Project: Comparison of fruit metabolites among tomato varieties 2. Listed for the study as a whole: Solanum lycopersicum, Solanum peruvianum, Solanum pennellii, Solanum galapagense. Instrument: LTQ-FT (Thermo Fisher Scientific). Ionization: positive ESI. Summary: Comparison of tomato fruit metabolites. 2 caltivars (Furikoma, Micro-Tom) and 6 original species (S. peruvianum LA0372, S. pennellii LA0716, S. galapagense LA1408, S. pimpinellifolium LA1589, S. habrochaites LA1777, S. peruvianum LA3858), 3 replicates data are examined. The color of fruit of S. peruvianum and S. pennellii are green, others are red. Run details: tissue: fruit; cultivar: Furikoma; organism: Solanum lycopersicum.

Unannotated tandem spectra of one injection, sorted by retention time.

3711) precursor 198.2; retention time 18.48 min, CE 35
<peaks>
67.1|19
69.1|43
81.2|44
83.2|100
93.2|40
95.1|52
97.1|83
100.2|35
107.1|60
111.1|33
114.2|27
121.1|49
128.2|24
163.2|22
</peaks>

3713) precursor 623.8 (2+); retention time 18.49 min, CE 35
<peaks>
189.2|25
195.2|15
379.2|24
411.2|100
412.4|28
413.4|11
427.1|12
436.4|25
448.1|17
462.2|13
567.3|13
591.3|20
606.1|32
607.4|13
</peaks>

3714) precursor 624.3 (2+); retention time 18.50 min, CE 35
<peaks>
189.2|18
308.4|8
381.1|16
412.5|17
413.3|36
436.2|27
448.4|7
456.5|7
502.3|9
575.4|9
593.3|8
606.3|65
607.2|100
751.1|16
</peaks>

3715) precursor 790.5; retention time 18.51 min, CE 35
<peaks>
754.4|5
772.4|100
</peaks>

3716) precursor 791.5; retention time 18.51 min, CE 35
<peaks>
436.4|5
483.3|4
549.6|3
615.5|4
628.9|5
681.7|4
755.5|10
773.4|100
</peaks>

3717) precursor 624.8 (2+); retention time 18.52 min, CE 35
<peaks>
189.2|6
195.2|4
381.2|19
395.4|13
411.3|3
412.3|5
413.3|79
415.3|7
448.4|4
592.5|4
593.3|11
606.3|10
607.3|100
608.3|6
</peaks>

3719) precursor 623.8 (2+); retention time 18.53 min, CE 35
<peaks>
189.2|29
195.1|19
379.3|15
380.3|15
411.3|100
412.4|38
427.3|17
436.3|22
462.3|9
495.1|8
591.2|24
592.5|10
595.6|16
605.3|18
</peaks>

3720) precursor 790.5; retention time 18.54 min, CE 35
<peaks>
754.3|3
772.4|100
</peaks>

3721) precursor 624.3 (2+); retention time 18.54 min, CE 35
<peaks>
189.1|22
258.4|6
380.3|17
381.3|18
395.3|12
411.3|8
412.2|26
413.2|44
436.3|21
448.2|13
571.2|10
593.4|7
606.3|81
607.3|100
</peaks>

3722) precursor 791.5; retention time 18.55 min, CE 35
<peaks>
466.6|3
716.2|4
755.4|10
773.4|100
774.5|4
777.8|13
</peaks>

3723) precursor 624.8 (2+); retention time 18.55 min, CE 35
<peaks>
195.1|5
381.2|18
395.3|15
412.5|7
413.3|61
415.3|6
436.2|4
450.4|3
593.3|7
606.4|11
607.3|100
608.3|4
</peaks>

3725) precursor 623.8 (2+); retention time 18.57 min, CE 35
<peaks>
189.1|26
379.4|11
411.2|100
412.3|21
427.3|14
436.2|15
477.3|17
571.2|10
591.4|24
592.3|16
605.4|23
606.3|34
611.4|15
634.9|15
</peaks>

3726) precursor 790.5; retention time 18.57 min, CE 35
<peaks>
619.5|3
651.5|3
772.2|100
</peaks>

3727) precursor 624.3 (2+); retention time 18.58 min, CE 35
<peaks>
189.3|13
380.8|34
395.4|25
411.5|11
412.3|13
413.2|72
436.1|27
462.8|11
495.3|16
543.6|18
549.4|11
606.4|87
607.4|100
830.2|12
</peaks>

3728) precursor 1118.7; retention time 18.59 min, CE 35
<peaks>
998.9|100
1049.5|17
1060.2|8
</peaks>

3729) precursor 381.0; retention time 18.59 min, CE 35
<peaks>
311.9|30
313.0|100
</peaks>

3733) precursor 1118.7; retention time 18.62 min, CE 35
<peaks>
938.2|62
981.1|55
1041.5|100
</peaks>

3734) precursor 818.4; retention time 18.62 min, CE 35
<peaks>
472.2|11
571.3|9
666.0|26
680.0|67
687.9|8
722.4|12
736.2|69
736.9|29
744.5|24
777.7|52
778.6|21
786.4|100
787.0|42
801.1|26
</peaks>

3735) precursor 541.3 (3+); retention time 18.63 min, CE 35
<peaks>
491.3|15
509.7|9
525.7|6
582.7|3
680.1|5
736.5|100
</peaks>

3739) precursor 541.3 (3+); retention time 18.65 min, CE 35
<peaks>
491.3|11
509.8|10
525.3|3
680.0|5
736.5|100
</peaks>

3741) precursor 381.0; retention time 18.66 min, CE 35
<peaks>
312.0|33
313.0|100
</peaks>

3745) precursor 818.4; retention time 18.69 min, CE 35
<peaks>
472.3|9
665.8|21
680.0|76
687.7|9
722.3|11
736.3|66
736.9|34
744.4|17
777.8|56
778.4|22
786.4|100
787.0|72
801.2|22
808.4|10
</peaks>

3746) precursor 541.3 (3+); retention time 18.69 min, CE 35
<peaks>
491.4|14
509.7|8
525.6|5
679.8|3
736.5|100
737.4|4
</peaks>

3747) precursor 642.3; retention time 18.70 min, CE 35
<peaks>
269.2|11
356.1|8
374.1|11
397.4|3
398.2|4
429.2|4
430.1|8
443.1|9
456.1|8
543.4|3
606.0|7
614.2|10
624.1|100
</peaks>

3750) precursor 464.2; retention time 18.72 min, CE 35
<peaks>
153.1|100
240.4|5
241.1|6
259.0|19
284.1|10
284.9|9
295.0|88
302.4|8
445.7|8
</peaks>

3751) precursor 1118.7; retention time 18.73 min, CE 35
<peaks>
377.3|73
553.6|41
649.0|69
1060.3|26
1100.0|100
</peaks>

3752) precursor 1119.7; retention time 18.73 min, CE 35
<peaks>
1106.7|100
</peaks>

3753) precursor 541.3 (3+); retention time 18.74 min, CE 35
<peaks>
491.3|12
497.9|4
509.6|9
525.6|6
680.1|5
736.5|100
737.5|3
</peaks>

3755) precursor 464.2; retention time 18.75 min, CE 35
<peaks>
145.2|4
153.0|100
240.2|4
241.1|5
259.0|13
283.4|3
284.5|14
295.0|76
446.2|9
</peaks>

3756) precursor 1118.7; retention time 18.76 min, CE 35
<peaks>
648.3|62
849.5|88
1071.5|100
</peaks>

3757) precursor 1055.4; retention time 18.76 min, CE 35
<peaks>
812.4|100
</peaks>

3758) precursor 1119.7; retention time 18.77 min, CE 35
<peaks>
610.6|67
776.0|100
939.5|46
958.1|45
1084.0|75
</peaks>

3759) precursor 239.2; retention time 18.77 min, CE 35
<peaks>
133.1|76
138.0|43
163.2|24
167.1|27
176.0|44
193.1|33
195.2|33
197.1|36
203.2|32
207.2|71
210.0|26
211.1|47
221.1|100
222.6|48
</peaks>

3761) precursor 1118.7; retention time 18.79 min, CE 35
<peaks>
609.0|58
681.6|45
682.6|100
794.5|28
1023.5|68
1060.4|33
1068.4|81
</peaks>

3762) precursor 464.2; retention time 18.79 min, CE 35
<peaks>
153.1|100
233.3|4
240.8|9
259.0|11
284.3|7
294.4|4
295.1|76
302.4|5
325.2|3
343.5|3
404.2|3
428.4|3
446.3|14
447.5|4
</peaks>

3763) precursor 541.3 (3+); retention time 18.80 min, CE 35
<peaks>
491.3|13
498.0|4
509.7|9
525.7|5
736.5|100
</peaks>

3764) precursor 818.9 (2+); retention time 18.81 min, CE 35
<peaks>
666.0|20
680.0|49
722.7|16
736.6|64
744.1|14
777.5|13
778.2|38
786.6|100
787.5|13
801.6|11
1065.5|14
1164.5|38
1165.5|22
1221.5|13
</peaks>

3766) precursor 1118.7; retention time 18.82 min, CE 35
<peaks>
437.6|30
608.5|100
779.4|37
</peaks>

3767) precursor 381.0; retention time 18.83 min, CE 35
<peaks>
312.1|42
313.0|100
</peaks>

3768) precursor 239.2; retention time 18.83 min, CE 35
<peaks>
95.3|16
133.2|59
151.2|20
167.1|21
175.2|20
177.0|32
183.0|19
197.0|15
197.9|31
203.1|18
211.1|59
219.1|40
221.1|100
223.0|99
</peaks>

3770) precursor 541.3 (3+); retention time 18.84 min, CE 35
<peaks>
491.3|13
497.8|4
509.7|8
525.8|5
736.5|100
</peaks>

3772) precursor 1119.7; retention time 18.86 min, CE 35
<peaks>
985.8|91
1072.0|100
1079.4|60
</peaks>

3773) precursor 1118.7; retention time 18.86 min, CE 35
<peaks>
1035.5|100
1099.9|50
</peaks>

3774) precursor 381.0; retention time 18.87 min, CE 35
<peaks>
311.9|33
313.0|100
</peaks>

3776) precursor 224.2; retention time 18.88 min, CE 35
<peaks>
158.9|4
161.1|7
168.1|4
178.1|4
179.0|4
183.1|24
193.1|30
196.0|4
197.0|7
207.1|100
208.0|3
219.0|5
</peaks>

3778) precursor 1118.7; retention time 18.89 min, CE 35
<peaks>
1029.9|100
</peaks>

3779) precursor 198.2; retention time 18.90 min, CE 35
<peaks>
69.2|46
72.2|21
79.2|25
81.0|58
83.1|99
93.1|47
95.1|48
97.2|100
100.2|35
107.1|68
111.2|44
114.1|31
121.1|75
128.1|35
</peaks>

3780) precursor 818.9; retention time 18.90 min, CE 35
<peaks>
472.3|9
666.1|22
680.0|53
687.9|8
722.6|12
736.6|80
737.4|6
744.5|21
778.0|50
778.9|6
786.6|100
787.5|11
801.1|24
802.0|7
</peaks>

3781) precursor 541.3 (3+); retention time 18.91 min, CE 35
<peaks>
491.3|13
509.7|9
525.6|6
680.0|5
736.5|100
</peaks>

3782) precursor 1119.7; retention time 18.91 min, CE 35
<peaks>
486.9|9
835.3|64
903.7|47
1101.3|100
1104.3|42
</peaks>

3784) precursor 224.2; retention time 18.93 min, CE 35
<peaks>
160.1|6
161.1|20
168.0|8
176.2|6
178.2|25
183.2|9
189.0|17
193.2|55
196.1|7
197.1|14
199.9|8
206.2|15
207.1|100
208.1|16
</peaks>

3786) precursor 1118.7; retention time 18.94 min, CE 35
<peaks>
1020.2|100
1031.8|92
1073.5|71
1082.6|43
1087.7|38
</peaks>

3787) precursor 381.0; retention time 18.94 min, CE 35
<peaks>
312.0|30
313.0|100
</peaks>

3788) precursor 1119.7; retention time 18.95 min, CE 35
<peaks>
927.2|100
</peaks>

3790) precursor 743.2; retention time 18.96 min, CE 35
<peaks>
303.2|100
345.1|3
417.4|3
435.0|11
465.0|17
597.0|6
610.8|20
652.9|5
655.9|6
724.6|3
</peaks>

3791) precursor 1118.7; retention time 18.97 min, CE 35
<peaks>
633.1|58
650.1|100
755.4|38
810.4|57
1014.7|38
1100.2|38
</peaks>

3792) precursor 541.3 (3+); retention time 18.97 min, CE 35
<peaks>
491.4|13
498.0|4
509.7|9
525.8|6
680.0|6
736.5|100
</peaks>

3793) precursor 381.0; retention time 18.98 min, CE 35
<peaks>
312.0|31
313.0|100
</peaks>

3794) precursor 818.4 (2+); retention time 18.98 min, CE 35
<peaks>
472.2|10
680.0|53
722.6|18
736.5|66
744.3|11
777.8|50
778.4|17
786.6|100
801.6|13
994.4|13
1065.4|14
1164.5|42
1165.6|15
1221.5|15
</peaks>

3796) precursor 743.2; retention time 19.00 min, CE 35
<peaks>
303.1|100
435.2|12
449.0|5
465.1|15
597.0|11
610.9|17
</peaks>

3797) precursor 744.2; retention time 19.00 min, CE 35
<peaks>
303.1|100
304.1|51
424.0|6
465.0|9
466.0|6
534.1|6
597.2|8
598.2|5
612.0|12
636.0|6
662.8|6
692.0|8
694.4|10
708.3|4
</peaks>

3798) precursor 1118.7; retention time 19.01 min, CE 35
<peaks>
668.6|32
804.5|100
811.6|57
896.4|29
997.6|87
</peaks>

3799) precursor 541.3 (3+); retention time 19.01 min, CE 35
<peaks>
491.3|11
497.7|3
509.7|8
525.7|5
680.1|4
736.5|100
</peaks>

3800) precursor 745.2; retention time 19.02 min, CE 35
<peaks>
303.1|100
304.1|80
305.1|30
435.1|15
437.2|11
465.5|10
466.6|8
467.2|9
491.0|9
598.7|35
599.3|23
613.1|26
622.3|10
727.1|25
</peaks>

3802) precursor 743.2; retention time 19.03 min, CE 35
<peaks>
303.1|100
345.1|4
435.1|12
449.2|4
465.0|14
477.1|4
597.0|12
611.0|17
</peaks>

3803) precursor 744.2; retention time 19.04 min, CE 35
<peaks>
303.1|100
304.1|18
345.1|9
369.0|5
435.0|14
465.1|18
477.1|7
579.2|10
593.7|6
597.1|29
598.1|4
611.0|24
612.1|5
725.0|8
</peaks>

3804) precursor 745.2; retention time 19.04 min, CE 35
<peaks>
303.1|100
304.2|72
305.1|49
436.1|17
437.1|21
489.9|22
515.9|11
579.0|12
594.0|16
598.8|38
612.9|51
625.1|23
679.4|12
735.0|13
</peaks>

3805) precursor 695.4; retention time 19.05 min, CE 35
<peaks>
221.3|9
222.2|77
236.2|5
293.2|100
457.2|31
474.3|49
513.3|15
531.3|54
677.4|15
678.4|41
</peaks>

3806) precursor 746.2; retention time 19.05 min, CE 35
<peaks>
303.2|76
304.2|100
305.3|53
306.2|45
451.5|16
477.2|13
492.3|22
584.4|12
599.2|29
600.3|32
612.2|14
613.7|16
614.4|19
704.4|35
</peaks>

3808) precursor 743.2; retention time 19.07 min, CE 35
<peaks>
303.1|100
345.1|5
435.2|8
449.1|5
464.9|19
581.0|3
597.0|13
610.9|21
</peaks>

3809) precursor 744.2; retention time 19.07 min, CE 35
<peaks>
303.1|100
304.1|13
435.1|16
449.0|7
465.0|12
477.2|4
579.2|4
581.2|5
596.6|4
597.3|16
611.0|18
623.1|4
725.1|4
726.1|4
</peaks>

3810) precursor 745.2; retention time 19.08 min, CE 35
<peaks>
303.2|100
304.0|61
305.2|81
435.8|12
465.9|31
467.0|25
490.1|14
565.2|13
579.0|14
598.9|47
612.0|17
612.9|27
676.7|34
727.2|36
</peaks>

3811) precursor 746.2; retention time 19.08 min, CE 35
<peaks>
303.1|65
304.2|71
305.2|100
306.3|30
379.1|14
438.3|29
528.3|13
600.1|11
613.7|15
641.7|26
673.5|13
679.7|21
682.3|18
689.2|18
</peaks>

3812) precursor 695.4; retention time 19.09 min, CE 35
<peaks>
221.5|7
222.2|72
236.3|6
293.2|100
457.2|32
474.3|49
513.3|15
531.3|42
677.5|13
678.5|31
</peaks>

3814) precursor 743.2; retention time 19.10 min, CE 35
<peaks>
303.2|100
435.1|12
448.9|5
465.2|15
597.0|12
610.9|21
</peaks>

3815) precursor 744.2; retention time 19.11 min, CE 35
<peaks>
303.0|91
304.1|100
435.5|8
436.3|11
450.1|9
464.9|9
465.9|28
583.0|6
598.0|12
611.6|14
612.2|8
624.1|7
677.7|16
693.9|8
</peaks>

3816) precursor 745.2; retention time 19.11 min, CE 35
<peaks>
303.2|91
304.1|100
305.1|69
437.3|36
465.5|23
466.8|42
597.9|27
599.2|48
611.2|21
612.9|60
648.8|25
684.5|20
691.9|19
726.8|48
</peaks>

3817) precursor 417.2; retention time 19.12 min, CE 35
<peaks>
216.9|21
242.4|16
273.2|26
349.0|49
357.3|18
367.9|19
373.2|24
381.0|40
396.6|52
397.3|26
398.9|100
402.0|45
405.4|40
407.7|25
</peaks>

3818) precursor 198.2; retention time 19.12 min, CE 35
<peaks>
69.1|60
81.1|62
83.0|100
93.2|39
95.2|67
97.1|88
100.1|34
107.2|74
111.2|41
114.2|35
121.2|60
125.1|33
128.2|35
156.2|26
</peaks>

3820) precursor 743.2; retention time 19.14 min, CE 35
<peaks>
303.1|100
435.1|6
448.9|4
465.1|10
489.1|3
597.0|11
610.9|19
</peaks>

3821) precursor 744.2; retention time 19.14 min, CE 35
<peaks>
303.2|100
304.2|81
387.2|11
435.3|17
465.0|11
466.3|27
477.2|12
590.6|10
597.2|11
598.1|16
611.1|19
612.0|26
647.1|15
677.7|20
</peaks>

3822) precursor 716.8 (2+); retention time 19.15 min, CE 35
<peaks>
242.2|47
257.2|26
313.2|8
323.2|22
407.7|57
466.8|30
525.4|19
538.2|15
541.2|46
587.3|100
624.0|12
698.7|43
706.8|17
833.8|21
</peaks>

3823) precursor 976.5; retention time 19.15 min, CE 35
<peaks>
574.4|11
592.4|16
634.4|3
652.4|5
754.4|13
916.4|100
</peaks>

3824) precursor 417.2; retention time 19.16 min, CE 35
<peaks>
216.4|39
217.3|51
247.3|16
256.4|17
269.4|20
324.4|18
358.6|16
371.3|18
394.0|38
399.2|100
400.1|33
404.5|20
405.3|31
408.0|42
</peaks>

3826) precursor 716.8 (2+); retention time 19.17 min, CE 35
<peaks>
377.2|44
449.6|62
512.3|34
541.5|31
570.3|63
588.2|57
650.8|62
680.4|47
698.1|53
699.3|100
840.5|100
870.8|53
964.1|48
1007.9|36
</peaks>

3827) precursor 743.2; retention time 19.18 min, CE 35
<peaks>
303.1|100
448.9|4
465.0|13
477.2|4
596.8|11
610.8|18
623.0|3
656.2|8
693.7|12
724.4|3
</peaks>

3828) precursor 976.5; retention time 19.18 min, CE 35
<peaks>
545.3|3
574.4|10
592.4|17
634.4|4
652.4|5
754.5|12
916.4|100
</peaks>

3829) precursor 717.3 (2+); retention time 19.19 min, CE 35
<peaks>
250.0|54
303.2|82
424.0|55
518.3|65
541.4|58
549.1|63
554.8|65
588.5|86
636.9|58
673.5|70
677.4|100
699.3|64
940.3|90
968.7|67
</peaks>

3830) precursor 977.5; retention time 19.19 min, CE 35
<peaks>
574.4|5
575.5|7
592.4|9
593.5|15
635.4|3
652.3|3
653.5|4
754.5|6
755.5|10
815.4|3
916.6|28
917.5|100
</peaks>

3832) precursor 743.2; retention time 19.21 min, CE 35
<peaks>
303.1|100
435.1|5
449.0|11
465.0|19
507.2|4
581.0|6
596.6|14
607.2|7
611.0|13
628.7|4
656.1|7
693.7|8
707.1|5
725.3|4
</peaks>

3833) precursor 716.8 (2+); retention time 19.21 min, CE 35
<peaks>
340.0|22
403.5|22
468.2|18
539.5|62
546.3|35
558.9|26
587.2|19
608.7|19
665.9|36
673.4|27
706.1|19
707.4|41
808.7|21
852.7|100
</peaks>
